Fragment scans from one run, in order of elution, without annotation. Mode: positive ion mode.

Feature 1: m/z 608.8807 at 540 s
200.9486 999
607.2787 273
433.9405 152
227.9476 134
577.4023 134
135.0091 132
104.1080 127
184.0692 125
226.9541 125
336.9198 123
448.3821 123
550.3163 121
158.9655 118
329.2354 116
446.8958 109
367.3198 107
201.9503 98
471.3018 91
257.0795 84
547.2551 82
433.2526 71
548.2920 71

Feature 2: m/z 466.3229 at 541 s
466.3196 999
329.2368 349
107.9690 258
135.0531 250
402.2464 250
226.9559 245
237.1183 245
192.9380 233
368.8051 228
397.2306 224
420.1840 224
207.0933 215
335.2244 215
463.2873 215
464.4547 215
128.9575 211
293.2144 202
464.2755 198
159.9633 181
464.4146 181
464.5046 181
446.3954 177

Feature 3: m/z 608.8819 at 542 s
200.9509 999
607.2932 516
547.2725 203
548.2792 189
162.9348 176
303.1947 110
243.9366 108
158.9658 101
286.9949 98
401.9397 98
607.1637 95
123.1154 93
349.2366 93
443.8432 90
307.9469 86
201.9620 85
226.9507 85
551.2889 85
135.0024 83
351.1468 79
216.0671 76
576.2753 74

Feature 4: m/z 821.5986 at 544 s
821.5946 999
226.9556 225
620.4025 219
524.8164 176
621.4336 171
421.8999 168
362.9305 165
109.0015 157
242.9276 157
430.9038 157
158.9609 151
619.3467 151
294.9487 145
689.2363 145
286.9073 140
666.8397 140
762.5261 137
588.2522 134
731.8083 134
264.9217 131
688.3902 131
492.2474 125

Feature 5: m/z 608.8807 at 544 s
200.9526 999
607.2922 612
547.2707 335
336.9234 273
226.9511 232
548.2702 206
433.9166 146
383.1994 142
227.9691 140
158.9645 138
507.7017 138
605.1942 120
217.0336 118
378.2252 116
550.2756 116
337.9308 114
216.9222 107
459.2191 103
547.2219 103
549.2516 95
251.1666 90
421.2257 88

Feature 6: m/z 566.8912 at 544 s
226.9518 999
158.9655 515
187.1442 183
379.2477 119
128.9532 115
123.0846 111
196.1249 104
301.1883 100
174.0808 94
365.2182 92
174.1334 90
291.2180 90
161.1337 87
294.9453 87
522.4392 87
159.9711 85
329.2397 83
312.1767 77
197.9799 75
428.1486 75
244.9604 74
229.9747 72

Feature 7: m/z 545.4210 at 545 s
545.4159 999
335.2755 42
517.4228 35
541.8293 32
134.9999 31
527.3855 29
543.3356 29
345.2864 27
528.4235 27
475.7453 26
202.9897 25
235.1031 22
243.9394 21
474.8906 21
531.2774 21
343.2924 20
173.0816 20
518.4113 19
519.8578 18
200.9590 16
399.3221 16
478.3534 16

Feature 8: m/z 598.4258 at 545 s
555.3771 999
556.3766 638
176.9922 273
557.3843 237
158.9756 172
226.9477 156
537.3749 156
121.1052 149
151.1133 149
109.1031 147
195.0030 142
104.1101 133
107.9669 133
220.0282 129
216.9248 113
413.2533 111
200.9533 108
329.2464 106
146.0026 104
474.3183 104
242.9364 102
336.9319 102

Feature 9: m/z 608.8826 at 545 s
200.9539 999
336.9237 308
226.9488 261
607.2880 230
404.9052 194
320.8791 172
407.1629 172
372.8868 164
201.9628 161
606.3099 158
242.9426 150
249.1548 150
319.0848 150
548.2550 147
341.2600 139
547.2559 139
339.2812 136
350.3974 133
551.7648 133
129.9879 130
249.1171 130
433.2528 128

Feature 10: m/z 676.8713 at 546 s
200.9521 999
336.9244 547
226.9550 307
228.9584 264
540.8986 185
306.0530 137
265.9667 135
517.3243 135
372.8907 132
310.9341 130
449.2129 130
201.9504 127
362.9202 114
404.9172 111
212.1066 108
254.9017 108
472.8944 108
303.1527 106
620.3763 106
268.9308 103
447.9273 103
423.9041 100

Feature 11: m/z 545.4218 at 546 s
545.4160 999
543.4745 122
510.8441 102
511.3168 99
226.9420 90
519.4300 83
460.4597 80
228.9521 77
251.0113 74
253.0966 67
171.0035 64
191.0791 64
439.2129 62
475.4106 59
543.1266 51
517.4124 50
296.9267 48
200.9562 42
543.4003 42
475.5104 40
542.7371 40
535.4501 38

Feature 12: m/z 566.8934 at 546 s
226.9504 999
158.9633 467
209.1318 189
107.0876 157
227.9504 131
120.1019 118
159.1179 118
228.9521 100
381.1907 90
536.2619 90
292.2233 88
564.3873 87
327.9112 84
294.9432 83
173.1308 82
182.1038 82
137.0909 80
497.2880 80
185.1236 79
350.2443 79
363.2648 79
202.1680 78

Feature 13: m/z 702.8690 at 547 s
226.9518 999
362.9258 519
227.9585 293
294.9383 189
158.9654 159
502.8956 156
364.9243 151
404.9287 144
295.0128 141
329.2135 139
459.3372 134
477.3131 131
496.9330 131
430.9119 129
409.2412 126
243.9329 121
638.3387 121
391.2460 119
560.8517 116
531.3961 114
655.8649 114
184.0690 111

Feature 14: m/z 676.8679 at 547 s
200.9535 999
336.9248 537
226.9523 320
265.9576 193
386.1687 140
674.4706 140
514.9003 136
268.9359 134
328.9247 122
540.9072 120
446.9054 118
338.1088 113
433.3020 113
267.9681 106
338.9363 106
266.9558 104
277.1775 104
472.9015 102
549.3500 102
404.9152 97
382.2989 95
583.2172 95

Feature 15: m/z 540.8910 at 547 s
200.9523 999
135.0044 146
226.9458 142
157.1090 99
174.9560 92
379.0489 92
473.3820 92
355.1554 88
465.2250 85
242.9424 75
538.5886 74
453.8345 61
129.9854 58
201.9587 58
228.9370 58
539.3439 56
521.2193 50
396.1702 49
158.9629 38

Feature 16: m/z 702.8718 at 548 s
226.9523 999
362.9286 408
158.9615 240
294.9393 176
430.9263 135
700.5727 117
182.1681 100
367.1067 85
360.3274 83
362.3214 83
503.3698 80
361.3298 77
393.9637 77
566.8876 77
398.8890 75
200.9507 73
227.9554 73
572.8403 73
637.3900 73
641.8444 72
174.9456 70
265.9590 70

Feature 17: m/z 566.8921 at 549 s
226.9523 999
158.9645 797
223.1572 154
476.3659 142
199.1523 116
270.2021 113
187.1530 107
95.0836 98
365.3022 98
211.1448 97
159.1240 95
251.1321 95
158.1040 94
145.0988 92
208.1348 92
241.2247 92
565.3024 92
169.1044 91
564.1626 91
171.1188 89
90.9722 88
458.3457 88

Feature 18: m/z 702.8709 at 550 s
226.9522 999
361.3253 522
362.3317 484
360.3203 389
362.9187 233
430.9106 153
363.3357 121
368.3223 104
306.8969 85
149.0535 83
641.4423 83
366.2271 80
367.2392 80
514.8843 80
399.8880 79
364.3268 78
364.2189 76
409.2307 75
140.9470 74
363.2813 71
158.9626 68
363.9265 68

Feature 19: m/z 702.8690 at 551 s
226.9523 999
362.9247 302
361.3292 274
158.9652 245
228.9590 235
360.3178 215
362.3335 202
294.9368 180
200.9537 126
364.9334 124
159.9663 122
393.2893 113
394.3043 113
430.9153 113
227.9634 109
363.0729 96
430.9704 96
494.2546 96
378.9032 93
336.9402 91
241.0116 89
265.9531 89

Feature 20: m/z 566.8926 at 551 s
226.9520 999
158.9641 472
119.0838 146
132.9915 116
362.9250 101
227.9595 98
199.1412 96
110.1035 95
187.1499 95
196.1236 93
215.1323 93
209.1352 92
159.9668 90
183.1206 90
193.0962 82
157.1024 81
429.2823 81
184.1373 79
237.1589 79
393.2964 79
134.1115 78
270.2054 78

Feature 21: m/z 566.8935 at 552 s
226.9510 999
158.9641 443
564.5587 121
233.1240 119
159.9660 110
233.0875 110
203.1436 97
119.0826 95
228.9827 88
160.9668 86
227.9509 86
394.2922 86
387.2614 84
294.9382 82
362.9280 80
496.2911 80
120.0018 79
360.3394 79
311.2312 71
334.3107 71
537.2256 71
219.1701 68

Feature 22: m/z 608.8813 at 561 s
200.9525 999
336.9260 369
226.9508 151
251.1534 117
207.1248 113
135.0577 110
158.9639 103
202.9897 98
404.9170 98
243.9362 96
605.4230 96
270.9870 89
134.9999 87
129.9930 86
201.9532 86
222.7672 84
371.1900 77
379.9293 75
275.1207 72
418.7288 69
268.9335 65
337.9335 62

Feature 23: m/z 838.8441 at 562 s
362.9242 999
430.9111 829
226.9530 589
498.9030 285
294.9392 257
431.9124 257
566.8936 215
364.9233 190
500.9174 173
200.9480 170
135.0510 162
404.9138 162
499.9157 162
268.9731 148
368.8631 140
336.9274 131
432.9121 131
751.8200 131
158.9684 126
406.2484 123
653.5345 123
425.2380 120

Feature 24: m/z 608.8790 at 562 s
200.9512 999
336.9374 343
226.9606 304
606.4011 219
378.9260 180
221.1221 172
310.9248 166
606.4481 155
455.3718 152
579.4329 152
158.9645 147
269.9434 144
340.2906 144
362.9283 138
201.9519 136
246.1205 136
295.8962 133
404.9046 127
216.9251 116
398.8257 102
303.0146 97
242.9616 94

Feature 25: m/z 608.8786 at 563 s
200.9540 999
336.9271 317
226.9528 250
606.4045 127
282.9702 109
250.1206 103
521.1574 103
588.6724 99
158.9627 95
378.9261 95
540.4277 95
298.9097 87
451.2619 85
555.3902 85
430.9081 83
519.2510 81
607.2818 81
378.8913 79
320.8583 75
514.8795 75
544.3581 73
606.3160 73

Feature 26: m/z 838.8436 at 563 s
430.9122 999
226.9518 487
362.9270 325
498.8975 207
294.9471 162
566.9123 128
634.9061 118
540.8951 111
158.9660 103
498.9775 93
432.9182 91
364.9258 89
184.0696 86
363.9321 85
631.8809 83
404.9140 81
721.4816 80
280.8984 78
442.8965 76
515.9095 76
215.1584 75
254.9530 75

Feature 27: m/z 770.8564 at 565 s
226.9527 999
362.9251 576
430.9163 441
158.9610 296
381.3192 255
294.9420 220
88.9765 157
295.9385 149
432.9088 137
184.0691 130
401.2171 127
472.9061 125
296.1318 122
227.0290 120
414.2246 120
478.8320 120
382.2953 118
496.9333 113
227.9590 110
404.9129 110
600.8628 110
399.2105 108

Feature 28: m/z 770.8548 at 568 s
226.9524 999
362.9277 599
430.9165 410
158.9619 161
294.9399 125
235.1305 119
566.8945 115
413.2801 105
424.1258 102
399.2027 98
411.3257 98
623.4085 93
316.2400 92
759.7738 92
420.8819 90
381.2882 88
162.9447 85
317.1325 85
498.9003 85
574.8516 83
640.8302 83
336.9282 80

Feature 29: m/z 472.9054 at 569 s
200.9547 999
267.0707 170
86.0834 164
210.0976 159
283.0843 150
242.9402 142
143.0649 137
471.3173 137
158.9660 123
268.9311 123
289.8851 120
311.2986 120
201.9510 118
129.9877 112
218.1112 104
471.3552 79
226.9521 71
416.3105 71
184.8877 63
159.1744 55

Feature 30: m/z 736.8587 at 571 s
226.9512 999
430.9191 290
600.3639 188
446.8857 180
464.8903 180
733.5186 176
381.2864 165
446.9194 165
362.9237 161
647.5573 161
566.8948 159
393.2982 155
399.2168 153
735.1365 153
363.9224 147
380.9601 147
402.1688 147
432.9237 144
531.2573 144
634.8762 144
530.9775 141
734.5215 141

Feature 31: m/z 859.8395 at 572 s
226.9519 999
430.9164 299
132.9936 214
158.9659 197
702.8743 194
271.9812 191
362.9285 184
634.8660 161
442.2810 151
606.9091 151
441.2938 148
650.8919 148
447.8988 145
472.9030 141
388.8658 138
184.0696 135
651.8621 135
255.9805 131
653.1177 131
794.4701 131
227.9542 125
583.8922 125

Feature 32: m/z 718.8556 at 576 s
226.9506 999
310.9258 429
430.9089 280
326.8990 228
378.9133 214
592.8152 204
158.9679 191
456.8236 191
350.3259 185
174.9477 181
362.9283 178
380.9326 178
227.9592 175
243.9357 175
385.2225 171
302.2172 168
379.9014 168
446.8934 165
181.0786 162
244.9862 162
294.1347 162
200.9483 152

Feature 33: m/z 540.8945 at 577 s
200.9527 999
158.9615 203
226.9512 177
227.9557 140
371.1252 134
491.2628 124
242.9491 120
496.3663 117
107.9670 113
201.0269 110
336.9322 106
358.2533 101
202.9644 99
279.1597 99
311.1891 97
500.2802 97
242.9242 90
310.9154 87
446.9090 87
129.9857 81
504.8130 76
235.8271 74

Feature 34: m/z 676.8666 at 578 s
336.9305 999
404.9180 574
472.8993 393
226.9526 337
200.9518 324
608.8701 255
514.8727 186
454.1662 181
294.9417 165
540.9001 159
447.8940 157
569.2593 157
592.4343 151
268.9366 149
158.9632 144
473.9003 141
582.8340 141
172.1169 138
405.9113 138
391.2127 135
406.9247 135
218.9171 130

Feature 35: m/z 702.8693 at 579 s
226.9543 999
362.9268 246
430.9155 218
158.9646 161
294.9435 83
334.2293 65
291.1858 55
366.1641 52
216.9235 48
325.9206 48
662.8308 48
660.8289 47
362.8509 44
404.9162 44
230.9156 43
375.9395 43
398.7963 42
517.4369 42
227.9509 41
313.1040 41
295.9493 40
407.3387 40

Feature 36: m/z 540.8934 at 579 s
200.9539 999
158.9650 308
310.9330 229
181.0643 199
139.1483 190
539.3162 175
197.1503 166
331.2670 154
159.9721 139
227.9584 139
311.9359 133
244.9245 130
475.3323 130
226.9469 124
269.8665 124
539.3578 121
197.9811 118
201.9633 115
255.1420 109
521.3738 106
173.0802 100
134.9986 91

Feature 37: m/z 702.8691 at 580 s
226.9528 999
362.9259 234
294.9380 186
430.9140 143
158.9644 116
363.9373 93
227.9571 90
335.1269 73
169.1225 59
200.9821 49
432.9060 43
296.9998 39
364.9485 38
570.8568 38
421.3649 37
634.8663 36
364.9143 35
366.8976 35
430.9827 35
527.4645 35
431.9120 34
499.9117 33

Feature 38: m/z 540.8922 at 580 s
200.9531 999
158.9610 178
129.9887 172
226.9522 160
359.2189 115
538.5811 115
159.9637 113
185.1134 107
310.9299 103
265.9530 101
144.0998 99
538.3019 97
233.0272 95
183.0963 93
329.1606 93
317.9100 91
424.7789 89
123.0471 87
349.1812 85
361.3229 83
128.9533 79
294.8625 79

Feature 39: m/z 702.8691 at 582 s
226.9510 999
362.9271 480
294.9364 144
430.9086 139
227.9511 85
498.8862 61
90.9755 49
168.0802 48
441.2917 48
358.2332 45
422.3233 44
228.9595 43
700.5229 43
158.9643 43
226.8787 42
404.9201 40
419.2493 40
513.2481 40
634.4168 39
487.2772 39
467.3000 37
700.4386 37

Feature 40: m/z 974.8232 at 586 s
226.9538 999
566.8899 868
362.9211 562
430.9149 510
498.8990 428
702.8693 403
294.9350 367
431.9104 312
634.8821 302
499.8958 244
567.8890 211
408.3325 195
703.8580 195
535.3957 189
472.9239 171
972.7511 159
635.7880 156
499.9774 144
635.8733 144
363.9333 140
531.8672 140
834.6171 140

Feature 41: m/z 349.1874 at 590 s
349.1831 999
177.0851 171
241.0585 142
321.0661 97
293.1411 93

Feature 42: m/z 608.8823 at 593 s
336.9311 999
200.9528 492
404.9222 404
226.9558 343
430.9211 131
227.9572 129
472.9051 124
447.9093 115
472.9961 111
310.9207 110
473.8925 106
338.9404 99
351.2646 97
295.1143 93
306.1491 93
605.8730 92
158.9665 88
362.9529 88
432.9202 88
514.8882 88
106.9526 86
265.9669 86

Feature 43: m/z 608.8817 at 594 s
200.9548 999
336.9281 752
404.9142 236
226.9495 231
472.9105 193
362.9305 164
242.9306 156
430.9179 133
265.9621 93
337.9264 92
270.9743 87
106.9521 86
243.1323 78
295.2496 78
324.9565 78
329.3228 78
374.8692 77
355.1414 75
249.1143 74
268.9373 74
319.1458 74
406.9588 74

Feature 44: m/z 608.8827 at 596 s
200.9509 999
226.9528 380
336.9261 154
265.9648 113
132.9932 90
228.9581 67
243.9362 67
294.9240 67
335.1256 67
201.9615 65
447.8973 64
366.9115 62
404.9046 61
421.9068 61
442.8639 61
252.8751 59
267.9778 58
338.9436 56
268.9496 55
158.9639 53
270.9867 53
337.1251 53

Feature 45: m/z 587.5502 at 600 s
587.5523 999
226.9506 444
336.9315 141
472.8995 114
137.0614 112
543.9220 110
469.9218 108
314.9964 105
431.9211 105
539.0779 100
362.9266 98
430.9036 94
150.1318 93
404.9262 86
330.2483 84
349.2779 84
386.1898 84
404.8942 84
158.9673 80
173.0757 80
243.9618 80
517.0450 80

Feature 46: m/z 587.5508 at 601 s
587.5504 999
226.9477 360
336.9262 199
158.9620 165
585.3747 146
239.1213 129
450.3115 119
453.1709 116
107.9693 114
430.8836 114
430.9123 112
265.9726 108
227.9543 102
473.4272 102
244.9202 97
405.9321 97
419.0804 97
401.9283 93
285.9443 89
387.2465 89
520.2313 89
404.9152 87

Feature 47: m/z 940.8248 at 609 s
226.9515 999
294.9346 380
362.9275 302
430.9088 284
906.8354 263
702.8760 224
583.8746 213
132.9842 210
836.3425 199
634.8715 195
424.1382 192
489.8828 188
378.8828 185
200.9534 181
429.2440 174
598.9816 167
734.8090 164
605.8641 160
879.7996 156
871.7015 153
693.8302 149
566.8824 146

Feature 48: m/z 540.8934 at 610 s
200.9526 999
226.9540 254
129.9874 221
310.9281 221
239.9577 189
227.9559 174
195.1052 161
200.8608 138
185.1150 136
202.9493 133
265.9613 133
235.1664 131
264.1371 131
310.3073 131
221.9623 128
359.8621 128
362.9303 126
198.8620 123
469.3152 123
193.0867 118
320.8530 118
158.9631 116

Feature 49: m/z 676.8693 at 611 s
200.9533 999
336.9254 536
226.9539 445
158.9666 274
362.9262 226
404.9153 155
242.9308 138
378.9140 136
307.2222 131
272.9841 112
570.8823 110
430.9261 109
446.9027 105
616.6034 105
198.0003 101
227.9490 101
498.8814 101
265.9633 99
447.8877 99
235.1258 97
557.0819 96
583.8558 94

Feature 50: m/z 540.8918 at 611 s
200.9534 999
226.9524 219
378.9275 158
129.9886 108
135.0065 95
336.9456 87
471.3566 87
252.8768 85
294.9431 84
204.0357 81
270.9853 81
197.9751 78
209.1214 77
446.8943 77
130.9912 76
120.0176 73
228.9657 73
233.0978 73
331.8498 71
158.9648 67
272.0347 63
201.9544 62

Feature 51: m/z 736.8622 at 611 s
226.9509 999
430.9232 465
498.9038 300
362.9284 213
252.1273 149
598.8583 135
529.0121 132
158.9664 128
531.8843 128
634.9005 120
225.0735 113
432.9156 111
464.9235 111
499.8154 111
472.9102 109
635.9167 109
311.1801 106
421.2273 106
326.8981 104
434.8889 104
463.8856 104
532.9652 104

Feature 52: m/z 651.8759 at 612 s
226.9522 999
265.9636 309
397.2233 284
243.9385 229
242.9273 206
369.1934 197
591.4203 190
362.9322 187
530.8676 184
294.9636 171
378.9241 164
594.8810 161
227.9580 158
298.1577 158
310.9254 158
466.2160 158
175.0386 155
244.9738 155
396.8723 155
200.9617 151
235.1258 151
240.9659 142

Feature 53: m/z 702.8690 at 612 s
226.9531 999
362.9272 307
158.9651 159
294.9436 122
430.9226 115
498.8971 76
227.9634 74
431.9260 47
260.9090 43
432.9157 40
624.8453 40
437.1546 39
364.9389 38
498.8158 36
295.9494 36
368.0670 36
321.9090 35
528.9125 35
227.2109 34
573.1826 34
336.9213 33
434.1389 33

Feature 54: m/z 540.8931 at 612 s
200.9548 999
226.9543 278
265.9641 158
135.0009 156
158.9652 131
197.9783 111
129.9911 107
252.8710 107
335.0084 98
243.9568 96
518.3156 84
173.0776 82
310.9210 82
175.0364 78
508.2699 78
311.0439 76
335.0703 73
202.8098 71
521.2808 69
378.9283 67
242.9321 64
316.8905 60

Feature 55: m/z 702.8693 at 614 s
226.9505 999
362.9241 354
158.9637 232
294.9386 193
430.9084 138
363.9337 79
227.9531 58
498.8954 48
429.3367 41
90.9854 40
150.1258 40
503.2286 32
700.6057 32
228.9548 31
298.9077 30
381.2982 30
385.1825 30
531.5134 30
574.8633 30
200.9467 29
409.8640 27
243.9476 27

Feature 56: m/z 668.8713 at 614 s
226.9523 999
362.9221 407
430.9093 265
158.9606 176
393.9496 150
566.8715 136
498.8939 127
634.8583 122
394.0208 110
599.8704 101
394.8943 100
311.9286 94
379.9121 89
432.9194 89
502.8938 87
294.9366 86
472.9258 80
431.9157 75
489.0570 75
227.9526 73
243.9361 73
460.8766 73

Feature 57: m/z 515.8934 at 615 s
226.9487 999
158.9638 432
243.9353 370
372.9734 205
336.9340 189
176.0309 173
228.9543 170
269.0465 162
447.9041 159
107.9685 154
242.9539 154
379.0979 151
381.2916 151
375.9388 149
486.8721 146
379.9121 143
201.9551 122
396.4580 116
401.0201 116
174.9263 113
383.2943 113
244.9121 108

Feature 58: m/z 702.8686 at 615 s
226.9510 999
362.9234 190
430.9123 118
294.9371 97
158.9622 75
498.8926 46
257.0886 33
200.9556 28
158.9953 27
566.8194 24
371.2199 23
159.9780 22
227.9580 22
434.8932 22
566.8948 21
435.9027 21

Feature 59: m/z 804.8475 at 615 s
226.9514 999
430.9126 541
362.9277 371
498.8954 321
566.8952 240
801.6193 200
430.9492 191
465.2115 182
200.1102 180
476.8821 180
688.0636 180
598.8427 177
158.9652 174
317.3516 174
292.9514 171
727.8858 171
587.5374 168
265.9613 165
474.9328 165
524.8416 165
434.8895 162
462.8023 162

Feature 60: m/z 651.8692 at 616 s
226.9511 999
200.9518 190
378.9038 168
394.8754 154
239.9733 148
362.9242 145
242.9358 135
430.9334 112
175.9494 107
313.1678 107
531.3449 105
311.0021 103
431.9230 101
233.1536 94
243.9283 94
176.0260 92
336.9199 92
281.0906 90
587.5645 90
430.9045 89
515.4056 89
294.9270 87

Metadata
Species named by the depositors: Scleractinia
Mass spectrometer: maXis
Preparation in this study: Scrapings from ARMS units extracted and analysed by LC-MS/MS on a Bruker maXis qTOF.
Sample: setting: coral reef with pH gradient, Papua New Guinea; material: ARMS unit scrapings; method: maXis qTOF LC-MS
Data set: Papua New Guinea pH gradient ARMS
MassIVE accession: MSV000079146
